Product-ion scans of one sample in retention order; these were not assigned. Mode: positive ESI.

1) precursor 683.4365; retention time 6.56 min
683.4350(1000) 306.9129(87) 489.2564(81) 215.0529(78) 347.2480(73) 353.2584(68) 90.9576(67) 518.3328(67) 106.9496(65) 242.9328(65) 449.2025(65) 226.9416(63) 643.0419(62) 266.9933(60) 346.2021(60) 647.9008(60) 411.1146(59) 521.1370(59) 184.8760(57) 666.8667(54) 680.4706(54) 363.2983(52) 516.2318(51) 680.5635(51) 480.0498(49) 679.4446(49) 344.7911(48) 359.0060(46) 365.1888(46) 245.1208(43) 488.7793(43) 168.9786(41) 435.9430(41) 350.9427(40) 412.9292(40) 310.9271(38)

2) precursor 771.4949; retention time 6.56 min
437.1866(1000) 226.9413(998) 771.4854(879) 438.1968(416) 362.9139(325) 320.8484(163) 360.8575(148) 322.3080(118) 182.9300(116) 430.8993(113) 521.2328(113) 90.9503(111) 200.9395(111) 281.0699(111) 292.9100(111) 287.9173(99) 483.1986(99) 224.9528(96) 640.3996(96) 184.0689(91) 196.2150(91) 380.8792(91) 496.2264(91) 430.8417(89) 622.8877(89) 437.2769(86) 453.8989(86) 705.4065(86) 366.3033(84) 711.5302(84) 296.9595(81) 504.8834(81) 128.9359(79) 332.8242(79) 431.8331(71) 535.1124(71)

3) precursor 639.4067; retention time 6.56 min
639.4090(1000) 360.3232(252) 301.1413(89) 232.0530(79) 144.0853(71) 198.0121(69) 198.9449(69) 179.1201(66) 302.8020(65) 305.2046(65) 370.8751(61) 636.4365(61) 158.9487(60) 175.0590(60) 252.8647(60) 519.4217(60) 582.2309(60) 234.9013(55) 433.3076(55) 309.1219(53) 369.1426(53) 199.0793(52) 175.0178(50) 373.2285(50) 232.8980(48) 326.9264(48) 580.2455(48) 226.9456(47) 507.8464(45) 388.8413(44) 343.2143(40) 501.0082(39) 540.8216(39) 572.8660(39) 637.4310(37) 200.9343(35)

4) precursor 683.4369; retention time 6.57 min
683.4321(1000) 158.9517(212) 216.9239(162) 226.9343(159) 143.0600(138) 415.9974(120) 218.9174(116) 680.4620(116) 240.1476(111) 216.0898(107) 462.8369(107) 588.1808(105) 256.9775(98) 91.0413(96) 298.9102(96) 344.8694(96) 522.1556(96) 530.8689(96) 130.9464(94) 197.0627(90) 596.8638(90) 680.8942(90) 164.9230(87) 227.0624(83) 380.8667(83) 432.2643(83) 468.8237(83) 647.4364(83) 679.3682(83) 270.1834(81) 670.8574(81) 612.1859(79) 146.9907(76) 266.8681(76) 186.0536(74) 380.9067(74)

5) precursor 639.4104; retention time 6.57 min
639.4075(1000) 200.9452(222) 369.8153(77) 553.2978(72) 155.0572(65) 155.0869(65) 404.9081(65) 257.1638(62) 90.9562(59) 91.0318(59) 581.0753(58) 364.8633(56) 115.0594(55) 311.2606(53) 373.1489(52) 158.9520(49) 637.3354(49) 456.9812(48) 637.4028(48) 228.8910(46) 300.2228(46) 441.2426(45) 636.1632(45) 303.1479(42) 226.9435(41) 230.9520(41) 597.0361(38) 391.2029(37) 418.3118(37) 419.1635(37) 411.2489(35) 310.8273(31) 323.1926(30) 505.2480(30)

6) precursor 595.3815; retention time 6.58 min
595.3815(1000) 409.1044(105) 311.2871(93) 252.8676(81) 559.3829(75) 489.1404(72) 311.1399(71) 377.2679(66) 262.0919(65) 227.9489(60) 321.1374(60) 184.8759(59) 112.9817(57) 410.1069(57) 525.2830(57) 317.1989(56) 265.2511(54) 270.8731(54) 484.8675(54) 364.1917(53) 381.2165(53) 439.0141(51) 213.0424(50) 262.8564(50) 310.3053(50) 320.8481(50) 352.9112(50) 340.3526(48) 176.0516(47) 200.9385(45) 303.1340(42) 128.9344(41) 255.1458(39) 198.9906(35) 293.1449(35)

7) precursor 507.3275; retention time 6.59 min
507.3287(1000) 381.1883(113) 377.2629(106) 490.3988(104) 128.9360(97) 87.0722(92) 347.1729(80) 299.3439(78) 171.0258(65) 326.8335(65) 234.0832(64) 272.8845(64) 421.2275(64) 232.0168(62) 268.2485(62) 184.8827(58) 488.3504(57) 259.1019(51) 202.8863(41) 438.2678(37) 471.2427(35)

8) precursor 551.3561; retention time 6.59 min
551.3571(1000) 505.2570(126) 139.1270(93) 252.9596(79) 345.2271(78) 190.9361(73) 148.9202(65) 104.0866(64) 200.9433(64) 367.2354(64) 505.0884(61) 137.0977(55) 515.3461(55) 83.0402(53) 299.3470(53) 369.3372(53) 284.2932(52) 506.2283(50) 488.3669(49) 83.0637(47) 232.9042(47) 404.9041(44) 162.8939(43) 549.3701(41) 447.3014(40) 284.8522(38) 451.7356(38) 437.2589(37) 234.9047(35) 375.0416(32)

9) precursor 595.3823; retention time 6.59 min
595.3839(1000) 184.8746(238) 252.8639(174) 200.9413(117) 312.3157(89) 144.0583(78) 135.0997(77) 140.9303(77) 254.1748(77) 185.8675(75) 219.1251(66) 253.8662(65) 216.9083(62) 280.8984(62) 90.9569(61) 449.2586(59) 171.0472(58) 593.4354(58) 150.1198(55) 156.0529(55) 488.8878(55) 345.2327(53) 344.8669(52) 121.0135(50) 285.2881(50) 349.8119(49) 480.1991(49) 356.1120(47) 161.0002(44) 446.2806(44) 263.1883(43) 360.3210(43) 437.1897(43) 525.3087(41) 265.1508(40) 446.9078(38)

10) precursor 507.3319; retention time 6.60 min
507.3254(1000) 346.7896(156) 505.3586(140) 437.2492(131) 121.0128(107) 188.0095(107) 184.8755(96) 487.3289(91) 346.4306(89) 326.8028(86) 111.0232(84) 123.0289(82) 179.0546(77) 204.8895(77) 416.2233(77) 367.1654(75) 382.1815(75) 431.3584(75) 505.1923(72) 282.8501(70) 351.2432(70) 421.2140(68) 438.2582(68) 140.9323(56) 185.8694(56) 304.9470(56) 371.1562(56) 505.3171(54) 319.1305(51) 504.3202(51) 361.1685(49) 236.9214(47) 343.2211(47) 441.2953(47)

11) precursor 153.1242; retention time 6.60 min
153.1229(1000) 98.0640(121) 125.0930(63) 137.0946(52) 96.0657(51) 110.0568(46) 84.0414(44)

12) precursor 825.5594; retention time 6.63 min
825.5546(1000) 352.9105(217) 200.9403(169) 488.8762(158) 216.9293(156) 482.7610(145) 226.9532(123) 433.9798(121) 354.9730(118) 727.9539(118) 377.2410(112) 252.2588(110) 621.0223(110) 190.8909(103) 414.8904(99) 362.9196(96) 624.8591(96) 388.8451(94) 415.1940(94) 312.9296(90) 360.9122(90) 556.8942(90) 90.9582(88) 158.9497(88) 336.9120(83) 483.7877(83) 612.3195(83) 422.8602(81) 442.8005(79) 598.8733(75) 367.1147(72) 420.7805(72) 422.0700(72) 433.0005(72) 443.2355(72) 504.8731(72)

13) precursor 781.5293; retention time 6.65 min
781.5320(1000) 200.9415(204) 226.9436(202) 310.9190(157) 437.1921(146) 90.9567(123) 242.9306(121) 378.9065(120) 128.9360(116) 146.9668(109) 514.8841(93) 556.3371(93) 446.8912(89) 378.2487(80) 490.1848(79) 713.4139(79) 778.4812(79) 184.0635(77) 282.0171(75) 578.5104(75) 721.7004(75) 306.9140(73) 524.8199(73) 723.5564(73) 193.0728(71) 283.0911(71) 375.2478(71) 779.4446(71) 336.8984(68) 440.9359(66) 487.2146(66) 609.8093(66) 374.9025(64) 582.7867(64) 297.0191(62) 371.2025(62)

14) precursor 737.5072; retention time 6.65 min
737.5081(1000) 158.9486(156) 200.9429(143) 438.1815(120) 162.9260(116) 560.1663(107) 90.9578(103) 679.3897(103) 393.9766(97) 503.0966(97) 264.9168(95) 394.9025(92) 357.1448(90) 476.8607(90) 425.1175(88) 733.4683(88) 303.8180(84) 217.9396(80) 633.3220(80) 312.9440(78) 404.1429(78) 673.2123(78) 162.8906(76) 490.8735(76) 534.3270(76) 335.1518(74) 352.8245(74) 391.2228(74) 352.9146(71) 465.0055(71) 446.7334(69) 477.2007(69) 488.8060(69) 565.7950(69) 242.9236(67) 343.3267(67)

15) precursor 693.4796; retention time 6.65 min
693.4755(1000) 226.9429(315) 200.9364(97) 360.3067(82) 90.9579(81) 120.0639(58) 353.2576(58) 208.8480(54) 242.8430(54) 458.8665(53) 158.9591(52) 469.9371(52) 352.9109(50) 357.1835(50) 387.7744(48) 389.8539(45) 668.8069(45) 405.2102(44) 628.3536(44) 238.9214(39) 661.3524(39) 237.1016(38) 360.8621(36) 184.8732(35) 250.8672(35) 396.3594(35) 359.1551(34) 242.9978(31) 546.2508(31) 691.5251(28) 264.9255(27) 488.8721(27) 654.6296(27) 690.2293(27) 288.1400(25) 288.1860(24)

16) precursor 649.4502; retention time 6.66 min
649.4488(1000) 158.9471(102) 467.8634(80) 174.9366(76) 227.2020(66) 390.0950(65) 588.4384(65) 647.3079(61) 128.9380(60) 367.2150(60) 514.7953(59) 603.3249(54) 184.8797(52) 403.8751(49) 581.1038(49) 177.1493(48) 437.1939(47) 207.0689(45) 226.9442(45) 311.1884(44) 134.9889(43) 268.9520(43) 311.2516(43) 533.1279(43) 200.9378(42) 228.8679(42) 303.1110(42) 378.8193(42) 456.8223(42) 106.9434(40) 463.3475(40) 482.2852(40) 368.8900(39) 177.0407(38) 462.8900(38) 645.4435(38)

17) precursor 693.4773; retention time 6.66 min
693.4756(1000) 90.9579(184) 226.9435(146) 216.9086(110) 200.9445(104) 245.0175(89) 388.8211(87) 158.9585(74) 259.1235(71) 352.8040(66) 214.1018(63) 345.0502(60) 355.2570(60) 150.0554(59) 317.2034(59) 488.8826(59) 128.9341(56) 690.1869(56) 220.9982(55) 240.9184(52) 438.3013(52) 378.9070(51) 264.9203(49) 226.8656(47) 382.8861(47) 397.1874(47) 352.8881(45) 691.4446(45) 285.0031(44) 389.2297(44) 674.5316(44) 238.9243(43) 262.8957(43) 691.4941(43) 264.8539(40) 528.3931(40)

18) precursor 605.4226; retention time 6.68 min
605.4166(1000) 200.9408(850) 128.9341(213) 336.9178(206) 158.9492(156) 321.2263(151) 90.9561(122) 184.8701(86) 293.1268(82) 352.9283(78) 121.0089(74) 284.7809(74) 468.8080(74) 226.9457(72) 302.8534(72) 185.0247(70) 266.1289(70) 451.9320(69) 229.0918(67) 571.3248(67) 437.1836(65) 505.2980(65) 279.1958(63) 466.9735(61) 247.2292(59) 300.9195(57) 566.9714(57) 577.8397(55) 347.7770(50) 335.1736(46) 430.8281(46) 304.9637(44) 603.3751(44) 535.9360(40) 283.8666(38) 388.3306(38)

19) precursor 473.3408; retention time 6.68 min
473.3389(1000) 200.9390(436) 471.3269(111) 403.8090(91) 184.8740(77) 342.8508(72) 403.2352(70) 470.3759(60) 410.2892(54) 106.9474(52) 158.9500(46) 146.9867(41) 186.0803(41) 435.1748(41)

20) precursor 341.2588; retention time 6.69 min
341.2599(1000) 95.0672(379) 97.0480(192) 339.3345(190) 128.0902(170) 83.0644(166) 94.0542(160) 151.1348(148) 195.1650(136) 111.0630(119) 102.9961(97) 252.2304(97) 109.0889(93) 93.0505(83) 220.2083(81) 170.1732(79) 126.0843(77) 301.0600(77) 122.0867(75) 107.0673(73) 129.0737(73) 297.3288(73) 108.0716(71) 114.0738(69) 81.0477(67) 97.0821(65) 240.2249(65) 125.0768(63) 150.1271(61) 157.1264(61) 123.0980(59) 135.9892(55) 242.2258(49)

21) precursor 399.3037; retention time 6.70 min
399.3028(1000) 357.1512(88) 228.1982(65) 397.2869(60) 125.0795(58) 358.3874(58) 341.3481(57) 343.1583(57) 187.0966(54) 264.8514(51) 303.3021(51) 311.2990(51) 184.8749(49) 145.0717(41) 361.1370(41) 331.1114(34)

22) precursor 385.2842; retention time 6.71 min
385.2847(1000) 184.8760(205) 90.9588(184) 383.1664(179) 219.2046(89) 309.1602(89) 165.0201(82) 263.8607(82) 199.0462(70) 380.8701(51)

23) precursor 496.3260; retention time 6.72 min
226.9406(1000) 158.9485(869) 90.9567(318) 496.3273(188) 237.1050(93) 494.3183(88) 200.9539(82) 435.2443(78) 291.1150(66) 132.9666(63) 224.8681(58) 333.2766(55) 83.0411(54) 226.8737(52) 438.2559(52) 326.1514(51) 185.0671(49) 227.9379(49) 256.2320(49) 493.4250(49) 437.2027(42)

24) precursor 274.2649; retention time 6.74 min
274.2648(1000) 230.2311(117) 100.0625(99) 130.0632(84) 107.0706(75) 256.2526(75) 228.0551(73) 88.0552(50) 106.0661(50)

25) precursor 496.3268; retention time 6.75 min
226.9399(1000) 158.9499(693) 90.9571(270) 494.5626(140) 453.2572(132) 244.8342(98) 182.9170(89) 187.0711(87) 194.1445(85) 228.9404(85) 253.8544(85) 309.1628(85) 311.8265(85) 439.2342(85) 83.0407(83) 240.2608(83) 294.8624(79) 493.3324(79) 358.1469(77) 247.1594(75) 209.0264(73) 421.3302(73) 91.9608(71) 262.8519(67) 209.1355(65) 226.8689(65) 282.8104(63) 229.7581(61) 286.8269(61) 294.9340(61) 386.8628(61) 289.1457(57) 391.2441(53) 309.1255(51) 219.1232(49) 159.9566(41)

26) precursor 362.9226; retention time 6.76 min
90.9579(1000) 158.9505(435) 226.9400(141) 184.8855(52) 361.2260(50) 165.0280(46) 179.0533(44) 100.0583(41) 114.0708(41)

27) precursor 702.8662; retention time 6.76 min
226.9399(1000) 226.8661(146) 158.9501(143) 294.8560(142) 227.9390(79) 294.9285(79) 430.8388(79) 362.9170(72) 90.9579(65) 625.6411(56) 350.3328(54) 303.1463(53) 184.0629(49) 700.9578(48) 429.1872(47) 259.1018(41) 601.1144(40)

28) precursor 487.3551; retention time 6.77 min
487.3554(1000) 90.9577(303) 228.2230(182) 158.9476(115) 159.0280(113) 283.2711(111) 485.4746(107) 184.8746(102) 226.8699(102) 321.2417(92) 227.1872(90) 245.1022(86) 218.9078(84) 216.9146(76) 255.2206(76) 80.9249(70) 443.2217(70) 128.9342(61) 284.8059(61) 284.2520(59) 485.3513(59) 146.8924(53)

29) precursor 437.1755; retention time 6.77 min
184.8754(1000) 252.8633(311) 185.8799(282) 303.1115(236) 194.9640(167) 97.0825(141) 223.1155(127) 367.1613(124) 180.9837(121) 124.0315(110) 371.1568(101) 162.0353(98) 435.1620(98) 186.8795(95) 187.8756(95) 135.1022(92) 379.2037(89) 234.1686(84) 326.0183(84) 302.0612(81) 312.2027(78) 393.2075(63) 199.0267(61)

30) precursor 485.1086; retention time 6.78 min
485.1059(1000) 283.2566(509) 284.2621(253) 437.2590(241) 128.9384(223) 255.2226(211) 391.2423(211) 438.2681(172) 456.2812(157) 311.2939(133) 246.2280(126) 217.0884(123) 256.2526(123) 265.2077(117) 482.2762(117) 226.2406(108) 455.2609(108) 184.8720(105) 249.2462(105) 482.5389(105) 437.2091(102) 284.8097(99) 263.1242(96) 406.4056(90) 185.8758(87) 90.9329(84) 441.0824(84) 479.2856(84) 329.1603(75)

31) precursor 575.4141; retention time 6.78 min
575.4152(1000) 371.1506(194) 200.9410(187) 417.2897(125) 372.8933(115) 315.0963(108) 535.2944(108) 267.2532(101) 283.2561(101) 509.0278(98) 557.1500(98) 573.4877(98) 273.1636(96) 503.3231(96) 123.0216(86) 474.9930(86) 413.1215(82) 428.7115(79) 205.0299(77) 364.7902(77) 499.3415(77) 573.4222(74) 314.0749(65) 158.9496(62) 515.4078(62) 473.4335(60) 240.9860(53) 414.7607(48) 505.2381(48)

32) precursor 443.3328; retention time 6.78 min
443.3302(1000) 128.9368(149) 172.9667(94) 149.0314(88) 102.9942(81) 320.2531(78) 359.0121(76) 331.1018(68) 151.0975(62) 222.8943(62) 313.0685(62) 184.8740(61) 241.1434(52) 90.9561(50) 255.1426(49) 257.9384(40) 344.3268(40)

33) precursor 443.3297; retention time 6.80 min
443.3344(1000) 324.9809(81) 179.0545(57) 250.8720(56) 254.9863(53) 204.9768(49) 128.9362(47) 250.0797(46) 441.3098(44) 191.0543(40) 266.9895(38) 302.8537(35) 395.3572(33)

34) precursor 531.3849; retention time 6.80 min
531.3861(1000) 283.2535(243) 200.9378(116) 90.9561(114) 284.2566(99) 207.1665(86) 184.8770(85) 190.9116(85) 346.7835(82) 255.2165(57) 315.1446(56) 361.2717(50) 347.1501(48) 226.9322(46) 391.2095(43) 158.9496(40) 442.7257(40) 457.1308(39) 119.0722(37) 455.2106(37) 280.8708(33) 386.8624(33) 485.2983(33) 194.9909(30) 246.0443(29) 515.3134(28)

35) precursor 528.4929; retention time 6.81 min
283.2512(1000) 200.9411(449) 158.9496(275) 226.9383(267) 526.3445(196) 90.9579(174) 184.8689(171) 359.1615(130) 509.4057(130) 525.8657(113) 123.0231(110) 276.1828(102) 227.1903(99) 367.1884(96) 256.2648(91) 285.9146(88) 108.9688(85) 311.2854(85) 321.1301(85) 480.2500(85) 525.3463(85) 185.8737(83) 525.2546(83) 128.9377(80) 268.2903(80) 104.9833(77) 260.8452(77) 284.2567(77) 525.2997(72) 275.1105(69) 254.8671(66) 286.8298(66) 511.3301(55)

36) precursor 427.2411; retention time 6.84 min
90.9578(1000) 158.9474(751) 226.9431(249) 427.2399(235) 357.1424(158) 324.3258(126) 316.1160(107) 109.0740(105) 185.8743(100) 319.2932(100) 184.8721(95) 170.9887(91) 188.9969(86) 207.1607(84) 198.0692(79) 311.2798(79) 221.0289(77) 425.3616(74) 217.0416(70) 252.8618(70) 123.0967(67) 200.9009(67) 156.9339(63) 315.1134(53)

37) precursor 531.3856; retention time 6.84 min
531.3871(1000) 283.2574(389) 158.9512(129) 90.9583(123) 284.2563(100) 200.9400(78) 250.1665(78) 226.9419(75) 528.4866(55) 312.2935(51) 228.2191(49) 203.0899(48) 311.2899(47) 227.1903(44) 529.3289(42) 529.2728(40) 422.9615(36) 234.1474(35) 261.0316(35) 352.8747(35) 515.3145(35) 266.1637(33) 202.0817(32) 267.2578(31) 286.1597(31) 346.7871(29) 138.0824(27) 395.2741(27) 392.8787(25) 422.7772(23) 529.4935(22)

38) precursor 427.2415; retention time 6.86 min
90.9579(1000) 158.9501(311) 357.1371(269) 226.9385(227) 184.8744(176) 315.1227(106) 427.2467(101) 181.0710(100) 311.2857(82) 378.2432(81) 285.0443(69) 254.2306(68) 139.0576(66) 302.1362(66) 352.1686(66) 425.2318(66) 216.0747(63) 108.9683(61) 276.2495(61) 161.1084(56) 360.0980(50) 226.2058(45) 301.1337(43) 244.8305(42)

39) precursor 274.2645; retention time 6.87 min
274.2652(1000) 102.0732(244) 254.2387(178) 106.0693(142) 256.2511(129) 184.8848(79) 162.1027(75) 231.2355(75) 255.2356(72) 156.0472(67) 167.9779(61) 233.1788(54) 100.0571(52) 256.1283(49) 186.9928(34)

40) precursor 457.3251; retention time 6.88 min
457.3300(1000) 184.8735(533) 202.8913(150) 79.0331(135) 133.0547(132) 437.2218(114) 428.9544(109) 455.3330(96) 83.0410(86) 284.8007(86) 270.8736(84) 283.2540(79) 158.9495(74) 238.9137(71) 164.9224(69) 185.8817(69) 320.8596(66) 390.3045(53)

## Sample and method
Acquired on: maXis
Study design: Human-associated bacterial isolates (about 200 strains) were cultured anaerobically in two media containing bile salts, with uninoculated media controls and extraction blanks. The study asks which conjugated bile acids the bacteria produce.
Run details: extract: methanol; medium: reinforced clostridial medium with bile salts; method: polar C18 reverse phase, positive ESI, maXis Q-ToF; strain: Fusobacterium sp. CM22; time: 72 h anaerobic incubation; run type: medium control
Study: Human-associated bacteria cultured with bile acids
